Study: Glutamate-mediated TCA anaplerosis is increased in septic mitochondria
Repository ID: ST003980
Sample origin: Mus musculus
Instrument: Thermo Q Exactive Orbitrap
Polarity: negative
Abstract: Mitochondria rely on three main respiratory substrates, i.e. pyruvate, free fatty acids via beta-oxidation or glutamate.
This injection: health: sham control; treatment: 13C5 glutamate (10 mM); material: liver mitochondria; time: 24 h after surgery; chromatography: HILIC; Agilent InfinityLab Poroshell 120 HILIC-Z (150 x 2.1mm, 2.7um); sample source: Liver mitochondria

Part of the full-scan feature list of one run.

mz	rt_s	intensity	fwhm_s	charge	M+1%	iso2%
364.952	2046	2.1e5	15	-	-	-
413.041	2046	1.9e5	16	-	-	-
169.049	2047	1.1e6	35	1	9	-
317.021	2047	1.1e6	15	1	8	-
303.006	2047	1.1e6	16	1	8	-
277.029	2047	8.1e5	23	-	-	-
411.253	2047	5.3e5	12	1	24	-
323.110	2047	2.1e5	30	-	-	-
185.044	2047	4.6e5	52	-	-	-
99.007	2047	3.7e5	24	-	-	-
385.009	2048	1.3e6	16	1	10	9
282.949	2048	3.9e5	19	-	-	-
529.275	2048	3.3e5	17	1	30	-
342.998	2048	2.3e5	17	-	-	-
448.275	2048	2.2e5	14	-	-	-
248.998	2048	2.1e5	19	-	-	-
235.018	2048	3.6e5	19	-	-	-
157.012	2048	2.8e5	17	-	-	-
263.013	2050	1.8e6	26	-	-	-
141.014	2050	2.8e5	11	-	-	-
443.015	2050	2.2e5	17	-	-	-
399.025	2051	4.9e5	17	1	12	-
525.018	2051	3.7e5	15	-	-	-
251.052	2051	3.0e5	33	-	-	-
583.024	2051	2.3e5	16	-	-	-
359.032	2051	7.3e5	20	-	-	-
467.013	2051	6.3e5	15	-	-	-
331.001	2051	5.5e5	19	-	-	-
469.009	2051	5.1e5	16	1	12	-
373.048	2051	3.9e5	17	-	-	-
328.985	2051	2.5e5	18	-	-	-
481.028	2051	2.3e5	13	-	-	-
611.278	2051	1.9e5	14	1	28	-
345.016	2052	4.7e6	29	1	9	-
413.004	2052	5.8e5	17	1	10	-
551.012	2053	4.1e5	19	1	13	30
747.027	2053	3.0e5	13	1	23	-
549.016	2053	2.9e5	13	-	-	-
455.051	2053	2.9e5	16	-	-	-
495.007	2053	3.3e5	30	-	-	-
633.014	2053	2.5e5	24	-	-	-
689.023	2053	2.0e5	13	-	-	-
347.012	2054	4.6e5	39	-	-	-
116.973	2054	4.5e5	48	-	-	-
143.992	2054	4.4e5	19	-	-	-
492.992	2054	2.1e5	31	-	-	-
333.055	2054	5.8e5	30	-	-	-
485.026	2054	4.4e5	24	1	17	-
567.029	2055	9.1e5	21	1	17	-
510.027	2055	3.7e5	21	1	24	-
665.026	2055	2.8e5	13	-	-	-
607.021	2055	2.4e5	16	-	-	-
829.028	2055	2.4e5	14	-	-	-
691.018	2055	2.2e5	23	1	28	-
441.036	2056	4.8e5	20	-	-	-
656.997	2056	2.5e5	27	-	-	-
717.017	2056	1.9e5	19	-	-	-
427.020	2057	4.2e6	26	1	13	10
591.026	2057	1.4e6	21	1	18	-
511.019	2057	1.1e6	33	-	-	-
649.031	2057	9.8e5	19	-	-	-
415.059	2057	8.3e5	24	-	-	-
410.989	2057	2.7e5	25	-	-	-
595.060	2057	2.3e5	17	-	-	-
911.029	2057	2.0e5	14	-	-	-
509.023	2057	2.6e6	23	-	-	-
373.011	2057	1.5e6	38	-	-	-
497.062	2057	6.8e5	24	-	-	-
673.028	2057	6.7e5	18	-	-	-
895.035	2057	5.0e5	16	-	-	-
523.039	2057	3.1e5	18	1	24	-
574.995	2057	2.8e5	27	1	16	-
813.034	2058	7.3e5	19	1	26	9
579.065	2058	4.9e5	22	1	21	-
743.069	2058	2.9e5	15	-	-	-
731.033	2059	1.1e6	19	1	23	-
755.030	2059	2.4e5	17	-	-	-
307.028	2060	2.5e5	24	-	-	-
715.038	2061	3.9e6	18	1	21	-
797.039	2061	1.9e6	16	-	-	-
757.025	2061	5.6e5	24	-	-	-
839.027	2061	4.3e5	23	1	30	-
661.067	2061	3.9e5	18	-	-	-
362.982	2061	2.8e5	34	-	-	-
879.040	2061	1.0e6	15	1	25	9
537.018	2061	8.7e5	29	1	16	-
921.027	2061	3.1e5	20	1	25	-
1043.040	2061	2.8e5	13	1	31	-
70.340	2061	2.2e5	17	-	-	-
961.041	2062	7.4e5	15	1	28	10
701.023	2062	5.2e5	24	-	-	-
306.027	2062	1.4e6	27	-	-	-
444.986	2062	2.3e5	30	-	-	-
717.043	2062	2.3e5	16	-	-	-
977.035	2063	3.4e5	16	1	29	-
635.041	2063	2.5e5	17	-	-	-
593.022	2064	1.1e6	30	-	-	-
675.024	2064	9.2e5	26	1	17	-
619.021	2064	6.6e5	26	-	-	-
798.043	2064	5.2e5	15	-	-	-
471.035	2064	3.6e5	22	-	-	-
783.024	2064	2.6e5	22	-	-	-
141.014	2064	4.0e5	3	-	-	-
142.020	2065	2.5e6	40	-	-	-
455.015	2065	1.1e6	35	-	-	-
127.001	2076	1.8e6	44	-	-	-
209.005	2076	4.2e5	49	-	-	-
291.008	2076	9.5e5	43	-	-	-
649.010	2079	2.6e5	14	1	21	-
141.014	2081	2.9e5	13	-	-	-
403.001	2081	7.0e5	14	1	12	-
567.008	2081	3.8e5	14	-	-	-
485.005	2083	5.9e5	13	1	13	-
320.998	2083	3.8e5	14	-	-	-
127.002	2083	1.8e6	19	-	-	-
156.991	2086	5.0e5	24	-	-	-
611.042	2089	3.0e5	6	1	31	-
407.021	2089	2.0e5	8	1	16	-
203.024	2090	2.6e6	2	-	-	-
529.039	2091	6.2e5	8	1	23	14
433.021	2091	4.4e5	11	1	19	-
365.033	2092	2.5e6	10	1	11	14
447.036	2092	1.9e6	9	1	19	13
174.002	2092	4.7e5	10	1	14	-
671.050	2092	2.1e5	6	1	42	26
283.029	2092	4.8e6	10	1	4	14
202.027	2092	3.0e6	10	1	18	7
187.010	2092	1.3e6	11	1	12	-
507.045	2092	8.2e5	7	1	34	29
425.041	2092	5.4e5	7	1	31	32
269.014	2092	4.6e5	11	1	7	17
284.030	2092	4.6e5	10	1	31	14
351.017	2092	4.2e5	10	1	7	15
301.027	2092	4.1e5	6	1	24	-
173.031	2092	3.4e5	10	-	-	-
159.015	2092	2.8e5	10	-	-	-
157.036	2092	2.6e5	9	1	12	17
343.038	2093	1.7e6	6	1	22	27
589.048	2093	3.8e5	7	1	42	29
329.022	2093	2.4e5	7	1	22	26
176.981	2094	2.4e5	9	-	-	-
359.015	2096	6.5e5	12	1	11	16
441.019	2096	2.8e5	13	-	-	-
189.009	2096	4.1e5	23	-	-	-
523.023	2097	2.2e5	12	-	-	-
218.007	2098	7.9e5	10	-	-	-
463.014	2098	2.8e5	23	-	-	-
115.921	2102	1.8e6	26	-	-	-
299.007	2102	1.4e6	28	-	-	-
202.988	2102	7.0e5	39	-	-	-
381.010	2102	6.3e5	25	-	-	-
189.980	2102	4.0e5	28	-	-	-
231.979	2102	3.3e5	20	-	-	-
220.997	2102	2.5e5	28	-	-	-
374.993	2102	2.4e5	16	1	14	23
234.976	2109	1.5e6	21	1	6	38
115.921	2110	2.0e6	7	-	-	-
115.921	2115	1.7e6	2	-	-	-
115.921	2118	2.0e6	11	-	-	-
100.934	2118	3.5e5	93	-	-	-
116.921	2118	2.5e5	79	-	-	-
115.921	2125	1.6e6	7	-	-	-
115.921	2133	1.2e6	4	-	-	-
115.921	2137	1.2e6	4	-	-	-
115.921	2138	1.5e6	5	-	-	-
